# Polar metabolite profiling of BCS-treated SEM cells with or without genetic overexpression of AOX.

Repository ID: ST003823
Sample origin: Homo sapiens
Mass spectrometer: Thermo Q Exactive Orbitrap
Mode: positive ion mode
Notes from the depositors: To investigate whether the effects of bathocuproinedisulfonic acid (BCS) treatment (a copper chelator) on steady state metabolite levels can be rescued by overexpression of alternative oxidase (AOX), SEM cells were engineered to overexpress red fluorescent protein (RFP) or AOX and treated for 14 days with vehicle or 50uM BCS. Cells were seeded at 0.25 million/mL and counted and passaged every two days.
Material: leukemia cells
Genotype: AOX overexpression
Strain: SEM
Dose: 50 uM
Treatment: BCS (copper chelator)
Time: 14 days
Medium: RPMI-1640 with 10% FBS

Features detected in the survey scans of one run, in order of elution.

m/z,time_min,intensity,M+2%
82.951,1.86,3.7e5,-
406.997,1.86,3.5e5,-
463.362,1.86,3.1e5,-
740.551,1.86,2.9e5,-
81.392,1.86,2.8e5,-
85.398,1.86,2.1e5,-
85.841,1.86,2.1e5,-
82.727,1.86,1.9e5,-
123.116,1.86,1.8e5,-
275.112,1.88,4.3e5,-
81.617,1.88,3.7e5,-
354.335,1.88,3.7e5,-
90.064,1.88,3.5e5,-
87.733,1.88,3.3e5,-
305.246,1.88,3.2e5,-
78.503,1.88,3.2e5,-
84.731,1.88,3.0e5,-
505.410,1.88,2.6e5,-
82.955,1.88,2.4e5,-
87.846,1.88,2.3e5,-
83.062,1.88,2.1e5,-
227.200,1.88,1.9e5,-
88.512,1.88,1.8e5,-
79.840,1.88,1.8e5,-
86.065,1.88,1.7e5,-
331.001,1.90,4.7e5,-
303.230,1.90,3.3e5,-
449.347,1.90,3.2e5,-
664.523,1.90,3.0e5,-
221.116,1.90,2.9e5,-
692.516,1.90,2.7e5,-
676.445,1.90,2.6e5,-
293.174,1.90,2.5e5,-
346.162,1.90,2.0e5,-
368.262,1.93,4.4e5,-
387.191,1.93,4.4e5,-
319.225,1.93,4.2e5,-
265.179,1.93,4.1e5,-
294.226,1.93,3.8e5,-
267.195,1.93,3.7e5,-
277.200,1.93,3.6e5,-
354.246,1.93,3.4e5,-
650.434,1.93,3.0e5,-
731.570,1.93,2.8e5,-
199.169,1.93,2.8e5,-
78.172,1.93,2.6e5,-
98.984,1.93,2.2e5,-
81.617,1.93,2.1e5,-
159.065,1.93,2.1e5,-
78.779,1.93,1.6e5,-
78.285,1.95,4.1e5,-
101.059,1.95,3.5e5,-
306.124,1.95,3.3e5,-
291.252,1.95,3.0e5,-
424.025,1.95,3.0e5,-
184.069,1.95,2.9e5,-
890.650,1.95,2.9e5,-
353.077,1.95,2.8e5,-
195.137,1.95,2.8e5,-
207.174,1.95,1.8e5,-
281.173,1.95,1.8e5,-
402.189,1.98,4.9e5,-
811.660,1.98,4.4e5,-
384.293,1.98,4.2e5,-
162.076,1.98,3.9e5,-
279.179,1.98,3.8e5,-
414.225,1.98,3.0e5,-
316.210,1.98,2.9e5,-
225.195,1.98,2.6e5,-
842.650,1.98,2.6e5,-
292.109,1.98,2.4e5,-
785.643,1.98,2.4e5,-
803.626,1.98,2.1e5,-
193.158,2.00,4.5e5,-
260.164,2.00,4.5e5,-
117.091,2.00,4.4e5,-
501.113,2.00,4.0e5,-
278.093,2.00,3.9e5,-
378.985,2.00,3.8e5,-
255.158,2.00,3.1e5,-
175.148,2.00,2.9e5,-
256.226,2.00,2.7e5,-
359.147,2.00,2.7e5,-
165.054,2.00,2.4e5,-
272.185,2.00,2.4e5,-
251.200,2.00,2.2e5,-
181.122,2.00,2.2e5,-
508.374,2.00,2.1e5,-
326.252,2.03,3.9e5,-
167.106,2.03,3.6e5,-
330.335,2.03,3.3e5,-
235.153,2.03,3.2e5,-
284.184,2.03,2.5e5,-
370.277,2.03,2.5e5,-
273.253,2.03,2.5e5,-
502.292,2.03,2.3e5,-
211.132,2.03,1.8e5,-
315.226,2.03,1.8e5,-
179.142,2.03,1.7e5,-
171.101,2.03,1.4e5,-
207.158,2.05,4.7e5,-
91.053,2.05,2.8e5,-
487.097,2.05,2.8e5,-
482.322,2.05,2.8e5,-
221.138,2.05,2.8e5,-
225.148,2.05,2.5e5,-
464.280,2.05,2.4e5,-
173.080,2.05,2.3e5,-
185.117,2.05,1.8e5,-
241.169,2.08,3.2e5,-
972.724,2.08,2.8e5,-
153.090,2.08,2.8e5,-
234.133,2.08,2.5e5,-
233.078,2.08,2.4e5,-
307.109,2.08,2.4e5,-
438.167,2.08,2.2e5,-
312.237,2.08,2.1e5,-
312.113,2.08,2.0e5,-
517.329,2.08,2.0e5,-
169.085,2.08,1.9e5,-
137.096,2.08,1.7e5,-
141.091,2.08,1.6e5,-
241.143,2.08,1.5e5,-
178.159,2.08,1.4e5,-
328.108,2.08,1.2e5,-
258.205,2.10,4.3e5,-
200.164,2.10,3.9e5,-
373.059,2.10,3.0e5,-
288.216,2.10,2.1e5,-
285.093,2.10,1.9e5,-
510.353,2.10,1.8e5,-
946.708,2.10,1.6e5,-
229.143,2.10,1.6e5,-
139.075,2.10,1.6e5,-
228.122,2.10,1.5e5,-
870.684,2.10,1.4e5,-
240.195,2.13,3.9e5,-
123.080,2.13,3.5e5,-
564.355,2.13,3.0e5,-
252.059,2.13,2.8e5,-
608.383,2.13,2.3e5,-
494.322,2.13,2.1e5,-
220.133,2.13,1.9e5,-
274.201,2.13,1.9e5,-
281.195,2.15,4.1e5,-
191.127,2.15,3.0e5,-
230.117,2.15,2.5e5,-
371.324,2.15,2.3e5,-
155.106,2.15,2.2e5,-
974.739,2.15,2.0e5,-
186.148,2.15,1.7e5,-
310.109,2.15,1.4e5,-
164.106,2.15,1.4e5,-
230.247,2.15,1.3e5,-
230.138,2.15,1.3e5,-
515.411,2.15,1.1e5,-
286.211,2.15,1.1e5,-
119.085,2.15,9.7e4,-
147.091,2.15,9.2e4,-
183.101,2.18,3.8e5,-
274.273,2.18,3.1e5,-
346.154,2.18,2.0e5,-
413.020,2.18,1.9e5,-
150.127,2.18,1.9e5,-
90.091,2.18,1.6e5,-
151.111,2.18,1.6e5,-
227.211,2.18,1.0e5,-
245.174,2.20,4.5e5,-
138.127,2.20,3.3e5,-
173.132,2.20,2.6e5,-
277.127,2.20,2.5e5,-
395.992,2.20,2.2e5,-
247.087,2.20,2.2e5,-
345.284,2.20,2.2e5,-
136.112,2.20,2.1e5,-
149.117,2.20,2.1e5,-
124.112,2.20,2.1e5,-
191.143,2.20,2.0e5,-
267.180,2.20,1.7e5,-
174.112,2.20,1.7e5,-
300.288,2.20,1.5e5,-
731.571,2.20,1.3e5,-
109.101,2.20,1.1e5,-
128.070,2.20,1.1e5,-
432.308,2.23,3.2e5,-
450.319,2.23,3.1e5,-
294.154,2.23,3.0e5,-
517.119,2.23,2.8e5,-
238.044,2.23,2.5e5,-
179.091,2.23,2.1e5,-
499.098,2.23,1.9e5,-
331.257,2.23,1.8e5,-
158.096,2.23,1.2e5,-
237.195,2.23,1.2e5,-
197.117,2.23,1.1e5,-
282.278,2.23,8.3e4,-
223.153,2.25,3.6e5,-
273.217,2.25,2.4e5,-
164.073,2.25,2.3e5,-
210.169,2.25,2.3e5,-
